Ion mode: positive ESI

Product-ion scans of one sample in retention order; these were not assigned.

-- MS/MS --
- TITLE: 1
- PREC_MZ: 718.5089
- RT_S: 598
mz | rel. int.
718.5035 | 100
716.6086 | 21
715.6094 | 25
715.4833 | 43
703.5126 | 16
696.8074 | 18
670.9540 | 16
649.3551 | 17
438.2760 | 17
383.1993 | 16
344.7203 | 20
335.7789 | 22
331.2154 | 25
325.2131 | 17
248.1639 | 23
208.1396 | 21
157.1235 | 24
89.0534 | 17

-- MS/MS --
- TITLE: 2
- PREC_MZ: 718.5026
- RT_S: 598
mz | rel. int.
718.4999 | 100
716.9720 | 35
716.6631 | 29
716.1345 | 27
716.0309 | 25
715.6161 | 41
715.4846 | 35
715.1410 | 26
578.8536 | 25
467.3001 | 23
456.3522 | 25
447.2986 | 36
344.9015 | 27
331.2188 | 43
293.1907 | 24
277.2455 | 27
273.1879 | 23
115.0758 | 27

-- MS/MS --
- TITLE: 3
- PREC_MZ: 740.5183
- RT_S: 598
mz | rel. int.
740.5151 | 100
738.0358 | 19
737.5703 | 17
737.4890 | 15
721.4809 | 12
713.4216 | 11
631.3585 | 10
576.3958 | 9
575.4795 | 11
563.9117 | 9
402.2643 | 10
387.1535 | 8
368.9293 | 9
270.8568 | 9
256.1110 | 10
232.0437 | 8
175.1333 | 15
81.0262 | 11

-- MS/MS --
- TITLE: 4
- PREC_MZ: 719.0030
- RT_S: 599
mz | rel. int.
719.0034 | 100
716.1983 | 25
715.6108 | 22
711.7939 | 25
683.9965 | 22
663.4467 | 26
551.3324 | 49
542.3402 | 23
520.3248 | 23
495.2714 | 31
439.2090 | 38
390.0696 | 25
349.1629 | 22
327.2282 | 36
311.8723 | 25
311.2911 | 22
173.0778 | 25
103.0784 | 22

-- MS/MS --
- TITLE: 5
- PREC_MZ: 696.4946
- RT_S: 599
mz | rel. int.
694.5101 | 95
694.0105 | 95
693.4782 | 100
693.3422 | 71
685.7643 | 57
553.3704 | 55
511.8202 | 52
448.9197 | 55
441.2755 | 59
409.2689 | 82
305.8672 | 55
267.1745 | 62
249.1055 | 55
248.1572 | 54
247.8304 | 55
244.1637 | 55
157.1163 | 61
87.0335 | 57

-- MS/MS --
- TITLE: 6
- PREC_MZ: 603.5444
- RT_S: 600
mz | rel. int.
603.5485 | 100
601.9318 | 13
601.5372 | 12
601.4861 | 11
601.4347 | 46
600.7302 | 10
563.9911 | 9
451.2412 | 10
447.1945 | 10
430.9922 | 9
425.2095 | 9
352.2209 | 13
329.1902 | 12
329.1693 | 12
281.2911 | 9
272.9822 | 10
269.1374 | 9
226.0504 | 9

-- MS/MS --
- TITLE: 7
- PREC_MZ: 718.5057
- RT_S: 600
mz | rel. int.
718.4956 | 100
715.5930 | 28
715.5170 | 25
715.4812 | 34
715.1128 | 20
663.4578 | 32
658.5497 | 16
624.4665 | 25
496.3514 | 20
440.1864 | 18
438.8006 | 25
400.2038 | 16
397.3416 | 17
359.2365 | 22
293.0949 | 28
264.1766 | 18
244.1662 | 24
137.1048 | 18

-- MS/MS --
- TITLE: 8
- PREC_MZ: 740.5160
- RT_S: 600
mz | rel. int.
740.5134 | 100
737.4984 | 11
721.8220 | 9
685.4283 | 20
616.6689 | 11
571.2651 | 9
551.3715 | 16
496.3326 | 11
476.2387 | 9
475.3015 | 10
385.9368 | 12
328.1612 | 16
316.7197 | 12
313.3131 | 10
307.1935 | 12
294.9986 | 10
270.7208 | 10
267.1777 | 10

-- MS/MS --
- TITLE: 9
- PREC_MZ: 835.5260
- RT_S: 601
mz | rel. int.
833.8932 | 8
833.5609 | 9
833.2313 | 12
832.9012 | 9
832.6544 | 6
832.2840 | 5
831.9084 | 11
831.6215 | 6
830.4682 | 4
784.8568 | 4
705.4866 | 5
685.4875 | 5
389.2447 | 5
317.0219 | 4
308.9730 | 4
174.0812 | 6
173.0782 | 100
117.0857 | 3

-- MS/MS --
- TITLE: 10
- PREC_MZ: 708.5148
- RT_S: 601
mz | rel. int.
708.5043 | 8
706.8170 | 65
706.5943 | 6
706.4846 | 100
706.1494 | 58
705.9727 | 3
705.7885 | 5
705.4703 | 3
705.0323 | 4
704.5325 | 3
703.8619 | 4
664.4642 | 3
663.4447 | 3
552.3334 | 4
551.3310 | 11
496.2829 | 4
495.2708 | 8
441.2055 | 3

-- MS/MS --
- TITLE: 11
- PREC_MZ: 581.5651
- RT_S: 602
mz | rel. int.
581.5579 | 59
579.9285 | 7
579.3513 | 5
563.5306 | 4
354.1586 | 4
344.3401 | 19
343.3324 | 24
327.3083 | 6
326.3184 | 18
325.3350 | 8
325.3082 | 14
311.3009 | 5
310.3265 | 4
284.2845 | 7
283.2819 | 30
282.2799 | 100
132.9832 | 5
88.0766 | 5

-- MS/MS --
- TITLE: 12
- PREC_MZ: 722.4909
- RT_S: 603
mz | rel. int.
720.8265 | 16
719.0110 | 9
718.5054 | 3
687.4401 | 2
686.4424 | 20
686.3782 | 2
685.4365 | 100
664.4568 | 8
663.4529 | 12
607.3967 | 5
552.3359 | 2
551.3326 | 10
496.2719 | 4
495.2701 | 11
439.2023 | 4
383.1465 | 7
328.0867 | 2
252.0534 | 2

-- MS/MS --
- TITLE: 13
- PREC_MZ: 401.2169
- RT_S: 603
mz | rel. int.
399.3072 | 100
389.7090 | 4
373.9504 | 4
356.4078 | 4
354.1791 | 4
353.6833 | 11
353.1763 | 11
352.6767 | 19
326.1373 | 3
282.2844 | 4
268.9205 | 4
266.0240 | 4
251.9627 | 4
245.0263 | 3
231.0299 | 3
173.9741 | 3
173.0809 | 3
168.9693 | 3

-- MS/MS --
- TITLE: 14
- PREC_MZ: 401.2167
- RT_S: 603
mz | rel. int.
399.3093 | 100
387.0070 | 4
377.9945 | 5
373.2392 | 5
353.6770 | 7
352.6729 | 16
345.6608 | 5
345.1617 | 8
344.6662 | 5
326.1491 | 5
291.1725 | 5
280.0745 | 5
278.0812 | 5
264.9360 | 4
201.0903 | 4
191.1449 | 4
189.0241 | 4
149.9883 | 8

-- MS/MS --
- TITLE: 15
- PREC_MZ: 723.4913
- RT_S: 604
mz | rel. int.
721.8181 | 6
721.4941 | 10
721.1665 | 11
720.8239 | 9
686.4410 | 28
685.4343 | 100
664.4619 | 5
663.4519 | 10
607.3900 | 6
551.3311 | 8
496.2717 | 2
495.2682 | 5
439.2080 | 4

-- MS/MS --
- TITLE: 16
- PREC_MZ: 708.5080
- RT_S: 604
mz | rel. int.
706.8148 | 63
706.5445 | 5
706.4823 | 100
706.1498 | 66
705.5655 | 4
705.4720 | 4
704.6033 | 3
704.5090 | 3
695.9304 | 3
674.9688 | 3
664.4576 | 4
663.4607 | 7
551.3702 | 4
551.3322 | 4
495.2649 | 6
440.2092 | 3
439.2020 | 7
233.1815 | 3

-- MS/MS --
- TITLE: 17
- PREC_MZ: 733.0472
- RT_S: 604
mz | rel. int.
733.0397 | 100
731.5355 | 18
731.1652 | 18
731.0786 | 13
730.4808 | 26
706.4711 | 14
706.1477 | 14
691.9264 | 12
691.4091 | 23
688.4402 | 11
654.4279 | 10
649.0985 | 12
595.9070 | 11
368.3297 | 13
277.2141 | 12
186.1227 | 16
119.0854 | 12
85.1026 | 17

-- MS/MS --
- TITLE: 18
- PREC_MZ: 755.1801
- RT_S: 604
mz | rel. int.
755.1814 | 100
753.5203 | 9
752.8472 | 7
740.4772 | 7
691.4170 | 10
688.4633 | 7
685.4396 | 12
674.9934 | 8
511.1066 | 6
483.3250 | 6
398.9771 | 7
397.2208 | 7
354.9816 | 6
274.0702 | 7
271.2353 | 6
211.0982 | 7
201.1247 | 7
179.1022 | 7

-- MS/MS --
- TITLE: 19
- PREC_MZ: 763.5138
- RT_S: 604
mz | rel. int.
761.4961 | 12
760.9877 | 7
759.5807 | 7
759.1816 | 7
720.8190 | 7
706.4600 | 7
706.1620 | 11
695.4783 | 8
692.1086 | 9
619.4637 | 8
467.3132 | 9
447.2945 | 10
409.2669 | 9
320.8839 | 8
239.1374 | 13
235.1608 | 7
149.0544 | 8
101.0712 | 100

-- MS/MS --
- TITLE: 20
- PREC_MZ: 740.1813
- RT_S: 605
mz | rel. int.
740.1805 | 100
738.5087 | 26
736.7546 | 24
735.8588 | 32
725.9968 | 34
663.4543 | 27
653.8101 | 21
551.3830 | 27
451.7764 | 21
418.3376 | 26
380.2504 | 47
326.1991 | 25
275.1937 | 27
273.1792 | 24
191.0895 | 21
175.0965 | 26
135.1140 | 25
107.9638 | 21

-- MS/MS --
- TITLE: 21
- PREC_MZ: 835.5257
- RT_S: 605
mz | rel. int.
833.8948 | 11
833.5695 | 23
833.3591 | 7
833.2327 | 23
832.9046 | 13
832.2390 | 9
831.9759 | 5
746.0884 | 4
706.4931 | 4
686.4386 | 4
685.4429 | 9
618.4180 | 5
467.3248 | 4
333.9040 | 5
174.0789 | 6
173.0774 | 100
157.1065 | 5
83.0858 | 4

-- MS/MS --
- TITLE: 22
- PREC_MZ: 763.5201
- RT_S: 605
mz | rel. int.
763.5244 | 4
761.6186 | 5
761.5300 | 5
759.6031 | 5
740.4964 | 5
720.8379 | 5
706.8125 | 10
706.4673 | 8
706.1479 | 11
595.0093 | 8
526.9211 | 4
525.3625 | 6
421.1541 | 5
149.0947 | 4
149.0119 | 4
128.9992 | 5
102.0784 | 5
101.0703 | 100

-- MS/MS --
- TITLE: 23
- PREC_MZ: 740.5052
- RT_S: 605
mz | rel. int.
740.5058 | 100
738.5645 | 10
737.5190 | 8
719.8303 | 7
717.4848 | 6
691.8191 | 7
685.4338 | 17
621.4344 | 8
485.3459 | 6
473.9671 | 7
435.2946 | 7
340.2841 | 8
335.2688 | 8
327.2201 | 9
239.9152 | 6
129.0913 | 6
111.1166 | 6
99.0799 | 12

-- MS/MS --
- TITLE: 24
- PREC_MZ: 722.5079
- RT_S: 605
mz | rel. int.
720.8287 | 11
719.4900 | 5
719.3922 | 2
719.0043 | 4
718.5018 | 7
686.4403 | 38
685.4348 | 100
664.4581 | 9
663.4474 | 14
608.3931 | 4
607.4039 | 4
551.3160 | 6
496.2607 | 3
495.2670 | 9
440.2110 | 3
439.2034 | 8
383.1403 | 7
327.0773 | 4

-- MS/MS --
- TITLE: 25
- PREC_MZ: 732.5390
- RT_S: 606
mz | rel. int.
732.5377 | 100
731.0028 | 6
730.1422 | 6
728.9809 | 6
706.4795 | 7
688.4584 | 9
687.4597 | 11
686.9274 | 6
676.5891 | 6
582.0067 | 6
496.3372 | 7
475.3170 | 6
408.2588 | 7
402.2804 | 7
291.1472 | 6
233.1915 | 7
183.2094 | 6
115.0737 | 6

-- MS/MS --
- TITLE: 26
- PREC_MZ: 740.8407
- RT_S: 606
mz | rel. int.
740.8431 | 100
738.8177 | 12
738.5122 | 16
738.2700 | 17
737.7725 | 12
737.5378 | 15
737.4904 | 11
699.9592 | 15
685.4396 | 22
622.4758 | 12
563.3780 | 12
401.2236 | 14
385.2684 | 12
355.1716 | 15
243.1639 | 13
198.9822 | 12
179.0640 | 12
117.0913 | 11

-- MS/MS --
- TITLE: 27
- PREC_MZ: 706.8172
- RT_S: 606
mz | rel. int.
706.8163 | 100
704.9680 | 9
703.5165 | 9
700.4112 | 10
664.4612 | 11
663.4509 | 12
607.3926 | 16
552.3513 | 8
551.3264 | 19
496.8506 | 11
496.2755 | 8
488.9991 | 8
439.2092 | 8
390.3012 | 9
383.1435 | 9
380.2477 | 10
325.2178 | 8
169.1516 | 9

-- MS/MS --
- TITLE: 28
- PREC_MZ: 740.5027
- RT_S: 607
mz | rel. int.
740.5084 | 100
738.8359 | 10
738.6081 | 9
738.4967 | 16
738.0348 | 9
737.5722 | 10
737.5275 | 9
686.7919 | 11
685.4525 | 12
679.4858 | 11
644.5263 | 9
600.6778 | 11
477.3141 | 11
380.7821 | 8
339.8894 | 10
209.8022 | 10
195.1463 | 8
108.0846 | 8

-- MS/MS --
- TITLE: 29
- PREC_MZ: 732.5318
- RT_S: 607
mz | rel. int.
732.5417 | 100
730.8248 | 14
730.5036 | 11
730.0558 | 13
729.9915 | 11
687.4318 | 8
547.3822 | 8
489.3218 | 9
467.3060 | 8
460.7948 | 10
438.2973 | 7
402.7581 | 10
378.6543 | 11
335.2743 | 10
308.3818 | 9
305.8027 | 12
215.1453 | 7
109.1029 | 8

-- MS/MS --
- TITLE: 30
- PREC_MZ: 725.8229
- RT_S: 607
mz | rel. int.
723.4974 | 4
703.4490 | 3
687.4458 | 10
686.4398 | 41
685.4340 | 100
682.0206 | 2
664.4626 | 6
663.4340 | 2
608.4001 | 4
607.3935 | 3
551.3281 | 2
540.8459 | 2
529.2531 | 2
497.2643 | 2
495.2686 | 4
416.9316 | 3
224.1722 | 2
184.2165 | 2

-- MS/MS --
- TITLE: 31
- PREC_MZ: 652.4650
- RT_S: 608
mz | rel. int.
652.4619 | 100
650.4801 | 11
649.5349 | 6
649.4543 | 14
649.3993 | 10
645.6779 | 6
592.8899 | 6
575.3684 | 6
423.2036 | 7
366.7501 | 10
317.8535 | 9
273.0424 | 7
257.0012 | 6
247.0819 | 7
223.0366 | 15
187.0964 | 7
178.8993 | 7
117.9535 | 7

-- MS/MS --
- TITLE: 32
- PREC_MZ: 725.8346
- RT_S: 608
mz | rel. int.
723.7204 | 5
723.5306 | 9
722.5261 | 5
722.1611 | 7
722.0151 | 7
687.4343 | 16
686.4382 | 65
685.5024 | 6
685.4297 | 100
664.4624 | 9
663.4548 | 13
551.3338 | 8
551.2089 | 6
497.2731 | 5
495.2647 | 9
439.1913 | 7
305.8802 | 6
157.1290 | 5

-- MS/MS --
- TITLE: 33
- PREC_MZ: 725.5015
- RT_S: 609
mz | rel. int.
722.9205 | 6
722.2195 | 6
707.1808 | 8
706.1595 | 6
687.4639 | 8
687.4278 | 9
686.4364 | 47
685.4371 | 100
664.4571 | 13
663.4440 | 9
607.4006 | 12
495.2371 | 5
401.2432 | 7
312.9683 | 5
277.2339 | 6
272.1780 | 6
267.1420 | 6
159.1346 | 6

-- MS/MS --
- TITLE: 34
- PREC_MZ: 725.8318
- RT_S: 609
mz | rel. int.
725.8307 | 86
724.1881 | 12
706.4536 | 12
687.4421 | 17
686.4823 | 15
686.4385 | 59
685.4401 | 100
664.4640 | 10
663.4514 | 16
607.3897 | 14
495.2612 | 14
487.3284 | 12
381.7563 | 10
306.7634 | 9
306.2511 | 9
302.7072 | 10
272.1374 | 11
175.1379 | 10

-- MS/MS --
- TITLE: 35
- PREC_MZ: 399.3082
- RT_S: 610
mz | rel. int.
399.3100 | 100
397.3882 | 3
397.3357 | 3
397.2907 | 8
397.0632 | 2
306.9789 | 4
306.9557 | 3
295.0672 | 3
288.0823 | 2
206.9641 | 3
170.9042 | 4
159.9711 | 6
158.9604 | 2
117.9626 | 6
115.9636 | 12
115.0764 | 4
113.0605 | 3
110.9552 | 3

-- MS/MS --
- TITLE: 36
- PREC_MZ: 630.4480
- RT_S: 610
mz | rel. int.
630.4451 | 100
628.8997 | 6
628.5433 | 11
628.4776 | 25
628.2047 | 6
627.9616 | 8
627.4769 | 14
586.9988 | 9
483.2203 | 6
447.2956 | 8
418.0362 | 6
341.9893 | 6
299.1115 | 6
272.9079 | 8
251.0856 | 7
217.1048 | 7
214.1327 | 8
125.1349 | 8

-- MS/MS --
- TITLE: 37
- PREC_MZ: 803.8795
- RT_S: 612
mz | rel. int.
803.8698 | 100
802.2321 | 14
801.8750 | 13
801.4063 | 18
800.6853 | 13
800.6183 | 36
799.5930 | 14
699.5215 | 13
590.0706 | 16
489.2913 | 15
474.3209 | 15
473.9850 | 12
333.0592 | 17
315.0648 | 14
285.1377 | 14
271.1480 | 13
217.1240 | 17
180.9249 | 13

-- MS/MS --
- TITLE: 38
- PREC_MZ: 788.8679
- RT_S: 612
mz | rel. int.
788.8713 | 100
787.3481 | 43
785.5781 | 28
785.5002 | 26
734.7025 | 35
679.4548 | 40
649.5051 | 28
474.6527 | 29
451.1904 | 26
369.1570 | 26
327.1840 | 29
284.8224 | 43
283.1935 | 25
248.1658 | 41
203.0642 | 33
186.9006 | 27
141.9861 | 25
123.0403 | 30

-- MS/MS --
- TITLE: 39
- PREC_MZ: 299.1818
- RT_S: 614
mz | rel. int.
299.1847 | 100
297.2419 | 7
297.1719 | 5
297.1361 | 11
297.1126 | 3
283.1860 | 3
275.0666 | 3
248.9700 | 3
239.2353 | 4
233.0428 | 6
225.0719 | 4
179.9465 | 3
89.0594 | 3

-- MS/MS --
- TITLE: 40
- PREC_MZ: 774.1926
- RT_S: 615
mz | rel. int.
774.1927 | 100
772.6059 | 11
772.5170 | 15
771.6320 | 13
770.6360 | 24
770.5461 | 13
770.0248 | 13
769.7319 | 11
739.9852 | 14
540.3312 | 10
306.8146 | 10
305.1762 | 12
296.0931 | 9
285.2840 | 12
282.1862 | 10
261.1085 | 10
234.1867 | 10
81.0256 | 10

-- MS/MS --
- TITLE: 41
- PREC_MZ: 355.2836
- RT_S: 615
mz | rel. int.
355.2815 | 100
353.3557 | 15
353.2691 | 6
327.1362 | 3
303.1626 | 4
293.1746 | 3
227.0602 | 5
224.1532 | 4
205.0319 | 3
194.9554 | 4
194.1217 | 4
185.0084 | 4
148.9583 | 3
129.9992 | 6
119.0916 | 5
112.0506 | 4

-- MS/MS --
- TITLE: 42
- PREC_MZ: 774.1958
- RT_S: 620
mz | rel. int.
774.1907 | 100
772.2160 | 14
771.6273 | 22
771.5579 | 12
771.5074 | 14
770.6138 | 35
769.6141 | 16
769.5725 | 12
756.7911 | 12
739.2694 | 12
340.2286 | 12
297.1965 | 14
273.1887 | 15
230.1538 | 15
227.2291 | 12
167.1264 | 13
135.0025 | 16
98.9205 | 12

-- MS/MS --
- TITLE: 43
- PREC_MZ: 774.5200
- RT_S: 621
mz | rel. int.
774.5240 | 100
772.8912 | 13
772.2718 | 13
771.6309 | 33
770.6155 | 33
770.5571 | 23
732.4857 | 15
729.3560 | 13
710.1813 | 13
657.0818 | 13
626.4086 | 14
512.9105 | 12
438.3005 | 12
429.3011 | 19
393.2595 | 14
270.2164 | 16
231.0169 | 15
161.0218 | 13

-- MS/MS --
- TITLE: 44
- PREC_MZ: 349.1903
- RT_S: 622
mz | rel. int.
347.2555 | 46
347.1739 | 69
346.9867 | 86
293.1526 | 66
284.0183 | 46
283.1452 | 66
120.9833 | 100

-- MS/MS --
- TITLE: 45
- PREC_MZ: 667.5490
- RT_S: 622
mz | rel. int.
667.5480 | 100
665.4830 | 10
665.4485 | 9
664.9910 | 10
664.4703 | 23
647.5117 | 9
616.5774 | 9
553.3732 | 9
541.1387 | 9
540.4539 | 9
483.9635 | 10
415.0878 | 10
364.0305 | 11
338.9810 | 9
329.1925 | 9
233.0393 | 10
217.1055 | 12
177.0054 | 10

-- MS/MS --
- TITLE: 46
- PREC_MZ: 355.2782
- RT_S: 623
mz | rel. int.
355.2832 | 100
353.3604 | 10
353.2541 | 3
353.2082 | 3
353.1452 | 5
342.0286 | 3
332.8923 | 6
310.2043 | 2
287.9703 | 3
287.1726 | 4
286.9976 | 4
280.0373 | 3
279.1201 | 5
238.9207 | 3
215.0123 | 2
205.0842 | 3
134.9884 | 3
80.9465 | 3

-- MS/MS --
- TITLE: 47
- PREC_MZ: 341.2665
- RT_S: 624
mz | rel. int.
341.2668 | 100
339.2514 | 5
339.1129 | 9
277.9024 | 10
199.0221 | 6
193.0888 | 8
192.8939 | 5
179.0030 | 6
171.1177 | 7
158.9987 | 6
135.0005 | 6
99.0819 | 5

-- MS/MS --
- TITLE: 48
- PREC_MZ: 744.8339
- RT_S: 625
mz | rel. int.
744.8398 | 100
742.6133 | 14
740.8563 | 17
740.1596 | 10
725.8289 | 11
703.4257 | 14
678.2572 | 10
662.1224 | 10
554.8906 | 17
477.5605 | 11
473.9962 | 13
391.2874 | 15
318.2261 | 11
258.1104 | 11
216.1434 | 16
206.1439 | 11
186.1263 | 10
133.9728 | 16

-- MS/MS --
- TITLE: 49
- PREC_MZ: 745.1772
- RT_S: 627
mz | rel. int.
745.1776 | 100
743.1721 | 9
741.7148 | 9
741.6485 | 10
741.5656 | 9
739.6590 | 8
679.4551 | 8
677.4290 | 8
564.8395 | 8
555.3671 | 8
459.3011 | 8
387.2303 | 8
326.0205 | 10
307.1156 | 13
286.8581 | 8
233.1743 | 8
203.0288 | 9
115.0639 | 10

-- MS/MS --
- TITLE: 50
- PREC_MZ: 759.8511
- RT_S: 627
mz | rel. int.
758.3330 | 52
758.2043 | 60
757.6182 | 97
757.3660 | 52
756.4974 | 47
755.9990 | 55
728.5013 | 52
693.9725 | 47
607.4099 | 55
550.3959 | 45
487.8478 | 50
460.2940 | 53
411.9833 | 53
254.8942 | 43
233.0701 | 47
231.0704 | 100
135.0024 | 55
101.0710 | 57

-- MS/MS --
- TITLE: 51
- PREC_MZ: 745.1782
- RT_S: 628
mz | rel. int.
745.1774 | 100
743.5314 | 10
743.3989 | 9
743.1875 | 16
743.0261 | 14
742.5164 | 28
726.8354 | 9
725.5214 | 10
695.9625 | 11
554.8742 | 14
513.3231 | 11
493.2211 | 8
487.3930 | 9
309.9921 | 11
301.9756 | 12
244.1657 | 8
153.0912 | 8
147.0044 | 8

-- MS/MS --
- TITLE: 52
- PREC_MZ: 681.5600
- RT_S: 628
mz | rel. int.
681.5657 | 100
679.4794 | 12
679.3312 | 6
678.1873 | 6
642.4390 | 6
617.4526 | 7
616.9772 | 6
603.4290 | 11
577.0193 | 6
489.3129 | 9
441.0665 | 7
400.0611 | 7
325.0906 | 6
322.0030 | 8
315.1366 | 8
306.9591 | 6
135.0031 | 7
115.0842 | 6

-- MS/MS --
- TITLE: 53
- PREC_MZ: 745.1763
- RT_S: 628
mz | rel. int.
745.1812 | 100
743.5270 | 11
743.4851 | 5
743.4058 | 6
743.2497 | 7
741.0367 | 10
735.7894 | 5
725.4724 | 7
694.9863 | 5
577.0361 | 6
502.0861 | 5
409.7648 | 5
408.7599 | 5
382.9694 | 5
378.3880 | 5
302.2202 | 7
195.1472 | 5
175.1315 | 5

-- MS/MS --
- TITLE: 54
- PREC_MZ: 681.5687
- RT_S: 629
mz | rel. int.
681.5632 | 100
679.1160 | 6
678.4544 | 6
678.1869 | 6
677.5575 | 6
653.9839 | 6
611.4060 | 5
512.6613 | 7
496.2776 | 6
451.2966 | 7
439.7751 | 7
399.3747 | 6
309.2296 | 5
296.2602 | 5
274.9362 | 5
270.2123 | 7
241.1456 | 5
181.0992 | 6

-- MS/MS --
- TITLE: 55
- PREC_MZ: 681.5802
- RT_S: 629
mz | rel. int.
679.7369 | 72
679.0868 | 78
610.0797 | 69
545.0568 | 88
473.9728 | 84
440.2031 | 69
395.1826 | 62
387.2258 | 59
364.9793 | 66
344.1954 | 81
343.9812 | 78
275.8829 | 66
241.0358 | 75
221.9192 | 59
199.0991 | 100
193.0454 | 72
181.0742 | 91
123.0439 | 78

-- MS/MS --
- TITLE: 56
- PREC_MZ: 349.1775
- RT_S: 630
mz | rel. int.
347.2150 | 86
347.1656 | 100
345.0044 | 25
334.1759 | 37
333.1373 | 30
320.2108 | 27
308.0143 | 29
282.1049 | 32
280.1598 | 33
279.1219 | 25
236.9431 | 43
202.1096 | 33
182.0127 | 32
181.0846 | 38
129.9924 | 25

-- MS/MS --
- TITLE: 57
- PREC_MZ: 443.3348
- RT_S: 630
mz | rel. int.
443.3362 | 100
441.3707 | 6
441.3252 | 11
441.2202 | 14
441.1678 | 8
394.4268 | 5
387.2400 | 8
377.0106 | 5
357.2068 | 4
355.1769 | 5
339.1487 | 5
317.0040 | 6
277.0656 | 5
217.0908 | 7
208.9334 | 4
183.0737 | 7
159.0007 | 7
132.9877 | 5

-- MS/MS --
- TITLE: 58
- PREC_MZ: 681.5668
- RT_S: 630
mz | rel. int.
681.5660 | 100
679.9814 | 9
678.9933 | 16
678.6150 | 10
678.4386 | 9
670.9611 | 8
623.4156 | 9
511.9865 | 8
378.3511 | 9
373.2433 | 15
369.3573 | 8
358.2369 | 8
336.8270 | 8
269.1090 | 12
254.1105 | 8
241.0069 | 9
190.9030 | 10
176.0936 | 8
